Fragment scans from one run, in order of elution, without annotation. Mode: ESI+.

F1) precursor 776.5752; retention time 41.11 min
Vs, > 50 %	184.0161 758.6982
S, 15–50 %	577.6435 591.7264
M, 4–15 %	691.5414
W, ≤ 4 %	614.6343 678.7809 715.7549 716.5991 717.2000 718.0272 719.4119 759.6758

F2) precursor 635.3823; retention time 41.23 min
Vs, > 50 %	579.3578
S, 15–50 %	457.2338
M, 4–15 %	513.3321 523.2875
W, ≤ 4 %	401.1862 441.3717 577.5567 618.5441

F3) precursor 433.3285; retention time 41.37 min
Vs, > 50 %	85.0550 127.0333 141.0500 275.1079 289.1122 293.1782 307.2171
S, 15–50 %	99.0595
M, 4–15 %	83.0260 148.9785 166.9915 321.0020 322.9903 415.3982 416.3411
W, ≤ 4 %	239.1025 273.7309

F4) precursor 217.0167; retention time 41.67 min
Vs, > 50 %	154.9513 157.0011 173.0723 199.0301
M, 4–15 %	111.0704 115.0497 157.9348 161.1273 175.1110 175.8818 200.1406
W, ≤ 4 %	57.0667 85.0389 129.0675 133.0820 147.0529 155.8269 159.0320 198.1599

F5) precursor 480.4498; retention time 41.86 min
Vs, > 50 %	462.5579 463.3791
S, 15–50 %	140.0780 420.3684 435.4583 461.9146
M, 4–15 %	174.1260 325.3170 336.3786 339.3606 379.2339 383.3951 394.8879 405.6995 421.3248 422.4038 423.1134 434.5117 436.3153 438.3023 444.3689 445.2093 451.4973 471.4831
W, ≤ 4 %	286.2932 327.2184 397.9025 464.4919

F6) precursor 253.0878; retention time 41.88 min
Vs, > 50 %	193.0491 195.0693 211.0736 235.1858
S, 15–50 %	59.0917 217.1138
M, 4–15 %	113.0659 123.1161 133.0482 137.1144 138.0816 139.1051 151.0469 155.1183 169.0897 175.1628 178.9790 194.0562 207.2274 209.2202 236.2647
W, ≤ 4 %	108.9888 127.0929 177.0601 189.2225 197.1691 212.0008 221.1678

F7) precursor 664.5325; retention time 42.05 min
Vs, > 50 %	227.2025 608.5059
S, 15–50 %	647.5711
M, 4–15 %	183.9873 199.2033 255.2890 552.4772 607.5642 646.6345
W, ≤ 4 %	359.4080 579.0910 604.5679 634.4252

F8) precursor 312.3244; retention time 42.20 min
Vs, > 50 %	294.2691
S, 15–50 %	252.1450 253.1895 295.3061
M, 4–15 %	81.0208 95.0223 109.0368 120.9657 125.1003 140.1373 149.0593 212.2221 220.2644 221.0385 227.1422 228.0803 237.2735 238.2017 241.2639 251.2156 254.1509 257.2836 270.2501 276.3125 283.3507 284.3308
W, ≤ 4 %	219.1724 256.2541

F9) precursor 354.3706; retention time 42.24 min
Vs, > 50 %	103.0068
S, 15–50 %	175.0709 336.2810 337.2426
M, 4–15 %	269.0564 295.3053 310.2437 322.3354 326.3381
W, ≤ 4 %	97.1204 267.0429 294.2812 312.3208 338.1964

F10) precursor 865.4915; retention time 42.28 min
Vs, > 50 %	463.2475 509.2177
S, 15–50 %	510.2403
M, 4–15 %	464.1869 527.2999 847.5678
W, ≤ 4 %	481.3694

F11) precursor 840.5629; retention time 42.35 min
Vs, > 50 %	655.7020
S, 15–50 %	510.2653 782.7441 822.7050 840.5687
M, 4–15 %	184.0307 438.3608 463.3942 485.3567 509.3335 653.8173 654.9277 665.8235 711.6968 742.7411 753.7929 755.5770 781.6509 796.9576 797.9926 804.7101 806.5852 823.5290
W, ≤ 4 %	513.3480 571.8608 733.1269 752.6764 766.8642

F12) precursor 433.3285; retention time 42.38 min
Vs, > 50 %	85.0346 127.0220 141.0060 275.0465 289.0853
S, 15–50 %	99.0182 293.1148 307.1316
M, 4–15 %	148.9123 415.3875
W, ≤ 4 %	83.1052 166.9449 273.7504 287.7784 321.0054

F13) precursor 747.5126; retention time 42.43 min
Vs, > 50 %	184.0728
M, 4–15 %	124.9993 185.0761 463.2161 465.2332
W, ≤ 4 %	91.0539 217.1048 267.2830 362.3914 474.4893

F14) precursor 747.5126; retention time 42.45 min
Vs, > 50 %	184.0077 364.3797 365.4120 384.3397 606.6349 729.7212
S, 15–50 %	185.0888 267.2725 311.3112 339.3929 383.2634 463.3683 649.6924 687.7761 730.7123
M, 4–15 %	291.0353 390.3140 391.3671 465.4807 506.4622 532.5504 623.7315 624.6646 629.7332 659.7824 673.6072 686.5518 717.5109

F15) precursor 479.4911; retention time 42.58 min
Vs, > 50 %	140.0795
S, 15–50 %	434.4042 461.4695 462.4139
M, 4–15 %	141.0708 405.4812 419.4996 433.4193 470.7475
W, ≤ 4 %	165.1304 381.4175 391.3817 395.1228 407.4910 420.4626 421.3209 423.4905 463.5551

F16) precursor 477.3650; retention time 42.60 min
Vs, > 50 %	459.4560
S, 15–50 %	417.5017 460.4046
M, 4–15 %	155.0900 305.3043 319.3048 361.3199 393.2809 405.4237 416.7778 420.4579 421.3733 433.3112 441.4052 442.4495 461.2523
W, ≤ 4 %	205.1873 207.0881 221.0382 223.1360 348.7148 351.3387 366.3621 371.4098 403.4007 436.4575 447.4108 469.0860

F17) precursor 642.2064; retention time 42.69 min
Vs, > 50 %	371.1070 593.0994
S, 15–50 %	355.0388 445.0544 607.2952
M, 4–15 %	207.0363 222.9729 328.3729 577.1490 591.6586 624.4075 625.5594
W, ≤ 4 %	225.0192 341.1187 369.4103 429.2495 556.3564 560.5378 582.5119 584.5279 593.7899 600.6155 605.7272 606.5522 608.2462 633.9709

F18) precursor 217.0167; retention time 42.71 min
Vs, > 50 %	155.0030 157.0628 173.0485 199.1661
S, 15–50 %	161.2063
M, 4–15 %	111.1156 114.1115 115.0613 157.8514 175.1653 175.9733 189.1705
W, ≤ 4 %	108.9764 129.1050 180.2174 200.1552

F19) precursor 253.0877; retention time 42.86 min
Vs, > 50 %	195.0129 211.0037 235.1788
S, 15–50 %	59.0261 193.0133 196.0802
M, 4–15 %	123.0606 138.1571 169.0576 177.1794 197.0746 207.2412
W, ≤ 4 %	97.0900 98.0811 111.0384 119.0221 128.9136 139.1302 151.1043 189.1154 194.1080

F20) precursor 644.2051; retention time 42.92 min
Vs, > 50 %	595.2078
S, 15–50 %	356.1304 357.0702 371.0834 373.1610 447.1879 594.1409 609.3454 625.7307 626.5646 627.5934
M, 4–15 %	223.1469 224.0134 225.0911 355.2084 372.0801 446.2744 459.3720 473.3355 520.7681 541.3812 559.1973 584.6673 586.5627 608.7358 614.5719 635.1630 636.0782

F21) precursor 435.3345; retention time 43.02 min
Vs, > 50 %	277.1731 417.4106
S, 15–50 %	85.0683 126.9940 128.0501 141.0382 142.0276 275.1257 276.1137 289.1262 290.1149 291.2290 295.1503 309.2240 322.6818 375.3621 377.3752 418.2895
M, 4–15 %	86.1036 99.0249 151.1245 294.1531 308.2379 320.8908 369.3843 393.3898 399.4448 416.7447

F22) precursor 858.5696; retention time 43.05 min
Vs, > 50 %	184.0727
M, 4–15 %	154.9219 171.9056 207.9959 219.1194 300.3104 378.7003 525.3958 533.7150 561.6512 608.3144 628.6479 675.5265 771.4851 832.3289

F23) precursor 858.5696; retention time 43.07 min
Vs, > 50 %	673.7867 771.6155
S, 15–50 %	184.0367 503.2957 521.3192 659.6378 799.8406 814.6649 840.7994
M, 4–15 %	433.3065 512.4744 523.3510 555.3832 605.7501 651.6192 715.5691 730.4898 772.9362 774.1066 783.7389 799.1195 800.7720 802.6187 819.5323 822.7482 839.6945 841.8516 842.9122

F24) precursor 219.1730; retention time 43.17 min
Vs, > 50 %	135.0511 163.1516 201.1034
S, 15–50 %	83.9881 95.0668 121.0809 136.9660 149.1151 159.0079 178.0362 202.1576 203.2204
M, 4–15 %	68.9940 78.9516 89.0041 91.0344 111.0315 123.0100 145.1203 159.8752 162.0961 175.1618 187.0829 191.2178 194.9103
W, ≤ 4 %	66.9549 143.1000

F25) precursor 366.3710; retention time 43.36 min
Vs, > 50 %	284.3508 348.3678
S, 15–50 %	349.3677
M, 4–15 %	226.2060 249.3156 264.2908 281.1254 306.2356 307.2674 309.1412 310.2519 320.2779 324.3816 331.3424 340.1961
W, ≤ 4 %	109.0198 135.1055 151.0602 168.0764 175.2108 180.1427 197.1059 204.1538 218.2108 255.1801 266.2784 293.0927 330.3265

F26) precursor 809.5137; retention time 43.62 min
Vs, > 50 %	184.0727
M, 4–15 %	167.9789 185.0766 185.9897
W, ≤ 4 %	164.8943 174.1920 176.0881 275.2908 312.0117 361.2434 394.4347 609.3259 626.7682 692.1088

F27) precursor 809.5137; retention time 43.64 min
Vs, > 50 %	791.5671
S, 15–50 %	624.7014
M, 4–15 %	183.9822 549.5844 724.5612 725.6417 749.6281 750.5411 751.6230 753.6601 773.6805 774.6239 792.3214 793.5817
W, ≤ 4 %	453.0732 481.4375 510.3536 541.4757 568.9774 626.8303 663.6490 665.5619 705.6090 723.2477 735.6245 737.6552 740.5206 767.5375

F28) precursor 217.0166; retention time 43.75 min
Vs, > 50 %	155.0974 157.0495
S, 15–50 %	173.1618 176.0092 199.1895
M, 4–15 %	135.1398 158.1466 159.1140 161.1146 175.1516 200.2039
W, ≤ 4 %	85.0437 114.1213 115.1112 121.0065 123.1504 126.1482 129.0987 143.1393 152.1130 174.1716

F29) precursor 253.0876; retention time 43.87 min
Vs, > 50 %	195.0183 211.0205 235.2366
S, 15–50 %	59.0729 192.9745 196.1682 236.2534
M, 4–15 %	95.0612 123.1173 125.0569 138.1154 151.0387 153.0718 155.1136 169.0605 175.1859 194.0960 197.1306 209.2281 211.9582
W, ≤ 4 %	121.0732 127.1149 179.1298

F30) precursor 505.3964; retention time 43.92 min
Vs, > 50 %	487.4203
S, 15–50 %	445.3736 488.4974 496.9973
M, 4–15 %	207.2347 365.1932 379.2393 407.3779 420.0208 443.3197 446.3890 447.3857 459.3310 460.4137 461.4262
W, ≤ 4 %	139.1479 181.0884 351.2538 368.2120 389.8813 401.8927 408.2593 416.8999 429.3798 444.2256 448.2299 470.7035 473.3840

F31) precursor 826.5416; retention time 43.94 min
Vs, > 50 %	627.7495
S, 15–50 %	725.5610 808.6943
M, 4–15 %	222.0697 470.2877 544.4208 605.7037 641.6544 741.4860 767.6351 768.4059 792.7184
W, ≤ 4 %	184.0786 185.0878 407.4313 488.2678 606.5910 619.6030 728.7661 737.0336 743.5535 764.7548 766.7900 769.1914 782.9513 784.6729 790.5928 809.6666

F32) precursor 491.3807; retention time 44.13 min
Vs, > 50 %	473.4321
S, 15–50 %	431.3445 474.4086
M, 4–15 %	154.9309 417.4341 419.3819 433.4368 447.3618 448.8818 455.3284 463.5105 482.5736
W, ≤ 4 %	341.2211 361.2622 372.8770 377.3757 379.2246 386.0280 396.4112 403.4021 407.2961 432.4052 435.4189 445.4037 450.1078 453.0237 459.5192 461.7473

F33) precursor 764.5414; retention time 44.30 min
Vs, > 50 %	183.9674
S, 15–50 %	623.5374
M, 4–15 %	339.3751 746.5759
W, ≤ 4 %	401.3564 524.4771 579.6594 581.5985

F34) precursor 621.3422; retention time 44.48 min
Vs, > 50 %	225.0668 239.0824 415.1785 621.3463
S, 15–50 %	229.0980 337.1916
M, 4–15 %	149.0358 161.0956 173.0357 215.1425 223.0512 271.2046 275.0585 279.1136 281.1294 295.1443 433.1522 453.1205 509.1835
W, ≤ 4 %	147.1166 159.0800 207.0563 233.1083 285.1602 313.1104 351.2059 377.0912 565.2857

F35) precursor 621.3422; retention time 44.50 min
Vs, > 50 %	415.1959 565.2902
S, 15–50 %	224.9871 239.0286 337.1833 509.2897
M, 4–15 %	160.9693 172.9646 229.0234 271.1959 281.1528 335.2372 416.1904 433.1562 603.5399
W, ≤ 4 %	241.0995 279.1481 285.1276 295.1262 351.1872 563.5433 566.3961 602.5739 604.5394

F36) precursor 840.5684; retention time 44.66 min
Vs, > 50 %	655.6526 697.6124
S, 15–50 %	463.3178 485.3738 753.6964 755.5434 766.5750 781.7215 782.7370 822.7423 823.7430
M, 4–15 %	184.0895 208.0172 449.4658 461.4813 503.4123 633.8117 641.5113 653.6927 698.4451 699.6517 700.6870 742.7952 765.7272 780.9855 797.4485 804.8525 808.8967

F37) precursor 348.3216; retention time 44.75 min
Vs, > 50 %	348.3224
M, 4–15 %	230.1394 330.2062
W, ≤ 4 %	181.0327 198.9764 295.9626

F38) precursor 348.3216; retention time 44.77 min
Vs, > 50 %	330.2951
S, 15–50 %	152.1815 306.1923 331.2171
M, 4–15 %	151.0633 190.1952 195.2001 208.0030 221.1138 233.2170 241.8571 245.1714 249.0354 251.0686 259.2068 260.2516 263.0206 269.3069 284.9329 288.2946 289.1792 290.3386 301.3412 307.2614 312.2826 313.3050 320.1913 340.2691

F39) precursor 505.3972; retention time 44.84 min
Vs, > 50 %	487.4886
S, 15–50 %	488.4331 496.8909
M, 4–15 %	320.3154 373.3456 377.4544 407.3999 445.4702 446.5162 449.4990 469.4070 486.4916

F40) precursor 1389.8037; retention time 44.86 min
Vs, > 50 %	903.6470 1024.9124 1372.1503
S, 15–50 %	366.2406 639.6089 797.3057 823.6870 830.7374 860.8735 921.0365 1037.8496 1081.8198 1118.3011 1243.9958 1249.7183 1300.2092 1304.0232 1319.2709 1351.7592 1367.9431
M, 4–15 %	535.5139 939.6768 966.1768 1006.6749 1135.3623 1211.1561 1305.6067 1329.3829

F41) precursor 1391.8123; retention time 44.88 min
Vs, > 50 %	638.5450 1374.1995
S, 15–50 %	333.2442 532.5103 614.8335 715.6718 756.7990 776.2650 863.1857 904.4291 962.5387 1023.8547 1049.4471 1052.1118 1069.1876 1073.4385 1081.6478 1135.7074 1142.6198 1164.4526 1201.6151 1229.4802 1253.8662 1313.0292 1315.5114 1332.0459 1364.2058
M, 4–15 %	618.5658

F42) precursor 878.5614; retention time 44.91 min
Vs, > 50 %	286.9764
S, 15–50 %	860.8666
M, 4–15 %	268.9985 437.3866 577.5298 597.7008 605.7415 623.4756 630.7450 650.5175 697.7068 714.8727 740.4533 802.8767 818.4927 819.7161 820.7097 853.7451 859.9326 861.8057
W, ≤ 4 %	461.4503 491.3204 599.6602 600.4409 693.6721 698.7400 775.5998 791.7076

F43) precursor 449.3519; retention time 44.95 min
Vs, > 50 %	141.0518 142.0808 291.1579 308.2272 309.2257 431.4793
S, 15–50 %	99.0487 289.1221 290.1729 307.2274
M, 4–15 %	83.0853 100.1055 109.0515 123.0926 143.0689 149.0188 150.0721 151.1626 166.9614 167.9693 375.4205 383.4575 389.4413 393.2756 403.4794 413.4455 432.5308 433.2525

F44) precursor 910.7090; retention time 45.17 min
Vs, > 50 %	650.6688 892.8622
S, 15–50 %	431.0358 592.3014 622.5712 641.4901 652.3796 708.8839 725.7827 748.6190 809.0532 850.8704 852.0085 857.6955 867.9774 874.7546 882.4733 893.7386 904.9120
M, 4–15 %	286.0491 387.4097 626.4390 711.8254 717.3265 750.3558 786.6119 797.7347 826.5535

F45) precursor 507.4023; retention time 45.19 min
Vs, > 50 %	489.4113
S, 15–50 %	490.4230
M, 4–15 %	329.3859 409.3686 425.4202 447.3445 449.4338 450.0840 461.4135 471.4987
W, ≤ 4 %	123.0617 225.0305 252.3019 271.0281 307.2692 335.2959 378.3124 391.3901 410.3532 419.4316 421.4343 431.4849 446.4801 448.4506 451.5134 463.5371 465.5652 477.3798

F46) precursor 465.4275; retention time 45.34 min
Vs, > 50 %	393.4201
S, 15–50 %	375.4358 411.4255
M, 4–15 %	447.4603
W, ≤ 4 %	125.0504 239.2488 267.2636 281.2796 283.3031 295.3478 297.3257 309.2734 357.3968 391.4291 448.3789

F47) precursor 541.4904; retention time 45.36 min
Vs, > 50 %	523.5140 524.5745
S, 15–50 %	483.2518
M, 4–15 %	197.0526 263.0936 269.2951 335.2329 353.3486 381.1795 412.3328 413.2711 428.2965 451.4406 453.4496 455.3670 456.7481 459.3758 480.5322 481.2997 484.3445 498.2016 505.5490 506.4182 509.4925 513.8480 525.6142 532.3372
W, ≤ 4 %	410.1581

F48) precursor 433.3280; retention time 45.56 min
Vs, > 50 %	141.0288 148.9735 275.1148 289.1302
S, 15–50 %	85.0518 127.0638 293.2951 415.4327
M, 4–15 %	99.0167 307.2338 320.9777 323.0449 416.3459
W, ≤ 4 %	273.7143 375.4190 397.4466

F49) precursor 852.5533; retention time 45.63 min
Vs, > 50 %	653.7180 834.7322
S, 15–50 %	184.0931 286.9835 406.4764 765.6591 793.7980
M, 4–15 %	412.4227 524.2966 528.5768 549.3525 577.4592 597.3635 667.6850 678.7386 700.6393 740.5245 751.5349 754.6564 764.9341 766.6552 768.0528 770.7524 792.7196 797.0013 808.4244 809.9092 818.8297

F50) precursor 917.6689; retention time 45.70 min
Vs, > 50 %	469.3270 470.3303 471.3327
M, 4–15 %	119.9258 144.0006 159.1809 209.1549 214.8020 250.0831 465.4000 471.4904 569.6454 808.1458 826.4472 830.5740

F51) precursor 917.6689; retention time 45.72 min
Vs, > 50 %	469.3797 470.3814 471.3688

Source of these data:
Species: Homo sapiens
Mass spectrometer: LTQ Orbitrap Velos
Method: lipidomics, positive mode
Material: Calu-3 2B4 cells
Treatment: MERS-CoV delta16 mutant infection
Time: 7 hours
Project: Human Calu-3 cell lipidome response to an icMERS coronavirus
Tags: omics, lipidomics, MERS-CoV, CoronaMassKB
